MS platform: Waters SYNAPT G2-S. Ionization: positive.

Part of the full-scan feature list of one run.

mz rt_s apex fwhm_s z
624.300 30 1.5e4 5 1
507.222 31 5.6e5 5 1
485.240 32 1.2e6 7 1
163.106 32 2.5e5 6 1
324.173 32 2.2e5 6 1
162.074 32 8.4e4 6 1
205.116 32 5.2e4 7 1
187.106 32 3.5e4 7 1
144.064 32 3.0e4 7 1
145.096 32 2.3e4 7 -
366.183 32 1.2e4 7 1
647.291 32 1.2e4 5 1
582.266 33 7.0e5 10 1
600.277 33 5.0e5 10 1
263.143 33 1.8e5 7 1
176.090 33 9.0e4 7 1
553.214 33 2.3e4 5 1
246.117 33 1.3e4 7 1
300.642 33 1.1e4 8 2
621.188 34 2.4e4 4 1
392.147 34 1.8e4 5 1
308.215 34 1.4e4 8 1
425.194 35 1.5e5 7 1
407.184 35 7.0e4 7 1
291.637 35 5.4e4 8 2
288.095 35 3.2e4 5 2
289.095 35 1.3e4 5 2
182.961 36 1.0e5 4 -
200.971 36 5.0e4 4 1
218.981 36 3.6e4 4 1
183.962 36 2.6e4 4 -
184.958 36 2.5e4 5 1
198.938 36 2.3e4 6 1
223.987 36 1.8e4 5 -
283.059 37 1.5e4 4 -
451.145 38 5.0e4 4 -
351.046 38 4.9e4 3 -
130.085 38 4.3e4 4 1
237.067 38 1.8e4 5 1
215.085 38 1.1e4 4 -
507.222 39 8.4e5 4 1
523.195 39 3.2e5 4 1
191.075 40 8.6e4 5 1
207.049 40 1.4e4 6 -
169.094 41 1.6e4 5 1
200.039 41 1.6e4 5 -
191.040 43 7.3e4 6 -
178.058 43 2.5e4 5 -
207.014 43 2.2e4 6 -
156.042 43 1.3e4 6 -
204.056 43 1.1e4 5 -
151.048 43 1.1e4 5 -
175.120 44 8.2e5 5 1
582.275 44 2.3e5 4 1
158.093 44 5.7e4 6 1
292.199 44 4.0e4 6 -
116.071 44 3.4e4 7 1
156.076 44 3.2e4 11 1
140.069 44 3.2e4 6 1
110.071 44 2.1e4 10 1
379.122 44 1.3e4 6 1
104.107 44 1.1e4 5 -
118.087 45 8.7e4 4 1
507.229 45 3.5e4 5 1
423.065 45 3.4e4 4 1
439.144 45 1.2e4 4 -
439.039 45 1.2e4 7 -
138.055 45 9.7e3 4 -
534.141 45 9.6e3 4 -
365.106 46 2.3e6 5 1
381.081 46 6.7e5 5 1
689.213 46 6.6e5 4 1
705.187 46 2.4e5 4 1
368.167 46 1.7e4 5 -
203.151 46 1.5e4 3 -
214.130 46 1.2e4 4 -
527.159 47 3.7e5 4 1
274.188 47 3.1e5 4 1
543.134 47 1.7e5 4 1
272.172 47 1.1e5 5 1
391.267 47 3.5e4 3 -
485.064 47 1.4e4 4 -
319.141 48 1.2e4 6 -
347.230 48 9.9e3 7 -
288.204 49 7.1e5 5 1
269.162 49 7.8e4 6 1
286.152 49 7.1e4 4 1
338.183 49 5.0e4 4 1
375.231 49 2.8e4 5 -
228.146 49 1.9e4 4 -
374.241 49 1.9e4 4 -
306.160 49 1.3e4 5 -
254.162 50 2.6e5 5 1
235.120 50 1.3e5 4 1
136.076 50 1.1e5 5 -
276.145 50 6.8e4 4 1
383.204 50 5.2e4 4 -
137.046 50 5.2e4 4 -
226.156 50 5.1e4 4 1
147.045 50 4.2e4 5 -
119.050 50 4.0e4 5 1
261.145 50 3.3e4 4 -
213.124 50 3.2e4 4 -
165.055 50 3.2e4 5 1
123.045 50 3.0e4 5 1
209.129 50 2.6e4 4 -
247.130 50 2.6e4 4 -
322.188 50 2.5e4 5 1
147.077 50 2.5e4 4 -
152.057 50 2.3e4 5 -
403.231 50 2.1e4 4 -
442.268 50 2.0e4 5 -
422.250 50 2.0e4 5 1
195.114 50 1.7e4 5 -
348.071 50 1.7e4 3 1
250.039 50 1.5e4 5 -
230.123 50 1.4e4 3 -
195.077 50 1.4e4 5 -
282.142 50 1.3e4 4 -
186.023 50 1.3e4 5 -
303.146 50 1.3e4 4 -
472.287 50 1.2e4 5 -
311.126 50 1.2e4 6 -
130.050 50 1.2e4 12 -
241.155 50 1.2e4 4 -
251.151 50 1.2e4 5 -
283.129 50 1.1e4 5 -
432.248 50 1.1e4 4 -
218.139 50 1.1e4 4 -
269.112 50 1.1e4 5 -
268.119 50 1.0e4 4 -
227.103 50 1.0e4 5 -
182.082 51 2.1e4 5 1
295.130 51 1.5e4 5 -
371.237 52 3.1e4 7 1
405.283 52 1.9e4 5 -
120.081 56 2.9e5 9 1
166.087 56 2.9e4 9 1
103.055 56 1.3e4 9 -
582.274 60 1.2e4 10 1
133.032 63 5.6e4 9 1
150.059 63 1.1e4 9 -
215.016 72 2.0e4 7 -
310.138 73 1.0e4 6 -
269.161 74 4.9e4 6 1
235.119 75 5.8e4 8 1
348.070 76 2.1e4 8 1
213.123 76 1.1e4 20 1
136.076 78 2.7e5 7 1
147.044 78 1.2e5 7 1
165.055 78 1.2e5 7 1
119.049 78 1.0e5 6 1
123.044 78 9.1e4 7 1
182.081 78 6.7e4 9 1
288.203 80 1.4e5 7 1
147.077 80 1.1e4 9 -
233.150 83 1.1e4 10 1
260.160 88 3.5e4 6 -
288.203 91 1.4e5 6 1
311.124 91 1.4e4 7 1
322.187 94 2.3e4 7 1
227.103 94 1.1e4 34 -
226.155 108 4.1e4 11 1
209.128 108 1.3e4 11 1
261.144 110 4.4e4 8 1
268.104 111 1.4e4 7 1
276.144 115 4.0e4 17 1
203.082 117 1.4e4 9 -
234.085 117 9.7e3 9 1
303.145 125 1.7e4 7 1
261.144 126 5.1e4 8 1
348.070 126 2.9e4 9 1
250.038 126 2.6e4 19 1
186.022 126 1.6e4 19 1
283.126 126 1.5e4 10 -
152.057 128 2.6e4 10 1
280.129 129 1.5e4 8 1
137.046 130 2.5e4 9 1
254.161 131 1.6e5 10 1
291.070 131 2.0e4 10 1
371.240 131 1.1e4 12 1
294.181 132 2.5e4 7 1
320.172 132 1.2e4 9 1
217.155 155 1.5e4 7 1
322.187 164 1.9e4 7 1
251.150 169 1.7e4 8 1
294.145 175 2.2e4 7 -
254.161 183 3.7e5 8 1
195.113 183 2.7e4 8 1
371.240 183 2.2e4 14 1
120.081 184 7.2e5 14 1
166.086 184 8.3e4 17 1
103.054 184 3.2e4 13 1
219.134 207 1.1e4 11 1
241.116 208 9.7e3 11 -
342.156 234 1.1e4 9 1
310.128 248 4.2e4 23 -
229.155 257 1.4e4 11 1
233.150 263 1.3e4 9 1
295.129 266 7.4e4 8 1
